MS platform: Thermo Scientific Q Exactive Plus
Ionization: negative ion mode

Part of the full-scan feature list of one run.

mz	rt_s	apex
90.7327	608	1.2e5
491.2865	608	1.2e5
543.2551	608	1.0e5
90.6196	608	9.3e4
932.4882	608	9.0e4
101.8214	608	8.9e4
868.5294	608	8.6e4
536.3228	608	7.8e4
869.5334	608	7.8e4
505.2571	608	7.6e4
146.9660	609	9.4e5
257.1398	609	1.9e5
497.3123	609	1.2e5
515.2666	609	1.1e5
365.1974	609	7.5e4
544.2952	609	1.5e5
473.2217	609	9.8e4
527.3230	609	8.2e4
311.1502	610	9.0e4
281.0885	611	2.9e5
274.1452	611	9.1e4
499.3280	611	7.5e4
551.2689	611	1.7e5
563.3816	612	1.9e5
913.5187	612	8.9e4
411.2390	612	1.5e5
379.2131	613	1.0e5
959.5082	613	4.6e5
529.2844	614	1.8e5
547.2951	614	1.6e5
403.2341	614	8.1e4
427.1797	615	5.0e5
381.2286	615	3.6e5
373.1871	615	2.0e5
513.3438	616	1.9e5
146.9661	616	5.5e5
213.1135	616	9.6e4
957.5291	617	7.6e4
511.3280	617	2.4e5
1003.5362	619	3.6e5
